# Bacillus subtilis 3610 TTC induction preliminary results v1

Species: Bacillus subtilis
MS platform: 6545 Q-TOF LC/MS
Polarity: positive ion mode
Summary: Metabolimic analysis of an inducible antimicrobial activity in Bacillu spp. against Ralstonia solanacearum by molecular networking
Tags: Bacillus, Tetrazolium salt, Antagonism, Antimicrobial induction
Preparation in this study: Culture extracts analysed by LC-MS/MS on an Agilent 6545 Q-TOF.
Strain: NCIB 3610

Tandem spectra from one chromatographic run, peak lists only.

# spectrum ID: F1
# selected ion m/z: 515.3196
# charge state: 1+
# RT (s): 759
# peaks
87.944(168)
121.052(186)
179.142(171)
284.331(201)
298.348(241)
299.134(315)
299.146(160)
299.260(138)
319.219(145)
333.331(145)
343.284(142)
356.305(163)
366.136(186)
387.382(157)
399.248(199)
402.719(160)
473.403(197)
515.322(999)

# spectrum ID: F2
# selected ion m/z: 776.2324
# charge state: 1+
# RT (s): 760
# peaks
71.009(275)
194.244(181)
223.066(764)
226.176(228)
244.176(255)
371.094(294)
371.106(627)
429.085(206)
445.121(304)
496.361(331)
496.377(188)
503.105(270)
515.320(999)
581.399(225)
601.318(273)
602.786(402)
759.352(184)
759.525(192)

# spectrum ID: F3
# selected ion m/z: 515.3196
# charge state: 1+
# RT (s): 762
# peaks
62.068(78)
76.015(80)
78.064(72)
81.904(109)
104.923(140)
104.945(83)
127.080(95)
170.805(121)
170.814(83)
172.078(84)
195.844(87)
250.178(134)
250.262(110)
284.331(692)
356.298(195)
440.974(140)
467.192(71)
515.322(999)

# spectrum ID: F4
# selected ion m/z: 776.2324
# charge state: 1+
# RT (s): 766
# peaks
77.040(317)
158.874(171)
218.820(117)
223.063(339)
255.858(103)
281.053(181)
355.067(382)
371.102(999)
371.121(149)
376.676(103)
415.038(117)
429.095(120)
430.093(107)
445.118(266)
512.931(91)
519.140(115)
550.987(201)
594.079(91)

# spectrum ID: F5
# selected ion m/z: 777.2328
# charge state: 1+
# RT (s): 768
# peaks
121.030(537)
121.050(566)
158.154(574)
179.095(540)
284.331(502)
313.272(756)
372.099(999)
515.327(678)
556.860(608)
559.469(484)
560.307(486)
596.373(620)
646.233(617)
682.099(511)
682.230(611)
686.182(503)
747.712(608)
755.466(509)

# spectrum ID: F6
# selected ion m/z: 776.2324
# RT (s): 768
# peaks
106.860(184)
167.057(419)
167.069(180)
223.061(147)
293.310(170)
300.074(234)
355.067(467)
371.103(807)
429.087(999)
429.104(283)
445.009(174)
445.120(738)
479.371(181)
503.106(445)
519.133(209)
605.556(509)
605.595(218)
637.190(195)

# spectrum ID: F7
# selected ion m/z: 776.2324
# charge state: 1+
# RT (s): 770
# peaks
194.118(251)
195.091(260)
281.049(296)
299.133(267)
371.103(999)
429.086(350)
445.121(277)
465.122(316)
473.399(380)
515.324(335)
541.424(252)
600.887(336)
617.120(284)
632.629(285)
682.230(335)
699.897(260)
728.509(269)
776.231(546)

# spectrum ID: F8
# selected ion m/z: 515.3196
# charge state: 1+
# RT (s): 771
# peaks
80.030(65)
91.033(78)
111.090(150)
137.969(81)
175.164(96)
193.891(122)
193.901(87)
223.061(216)
236.173(81)
336.074(92)
355.070(119)
368.350(85)
429.093(114)
463.329(107)
470.695(93)
503.109(321)
513.535(113)
515.319(999)

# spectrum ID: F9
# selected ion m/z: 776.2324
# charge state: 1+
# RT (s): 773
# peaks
85.946(554)
114.947(538)
121.052(547)
141.957(440)
167.154(508)
223.062(626)
281.053(519)
314.274(767)
349.180(465)
355.070(533)
371.101(783)
385.350(511)
445.117(999)
481.059(452)
503.107(615)
515.322(563)
633.397(437)
752.891(439)

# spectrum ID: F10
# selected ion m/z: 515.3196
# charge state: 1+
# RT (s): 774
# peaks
81.918(77)
101.936(99)
120.068(80)
120.125(105)
165.086(64)
165.182(64)
200.833(70)
223.068(82)
278.830(68)
278.957(302)
295.298(81)
323.291(278)
323.303(130)
356.723(114)
382.436(206)
436.683(165)
436.709(64)
515.317(999)

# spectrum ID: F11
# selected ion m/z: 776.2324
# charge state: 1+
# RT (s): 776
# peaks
118.086(223)
121.050(303)
281.052(282)
299.128(446)
299.348(257)
355.074(360)
371.101(999)
371.119(244)
429.089(260)
445.127(225)
473.397(356)
515.321(434)
529.392(273)
543.311(248)
596.910(253)
738.022(264)
765.594(279)
776.237(472)

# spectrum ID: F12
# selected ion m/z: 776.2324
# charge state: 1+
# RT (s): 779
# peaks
65.039(311)
73.045(329)
101.998(396)
149.023(530)
172.187(292)
175.918(302)
223.062(961)
231.889(433)
297.084(611)
355.073(626)
371.101(999)
429.084(698)
445.123(924)
445.530(541)
454.541(370)
503.110(397)
699.826(369)
757.623(301)
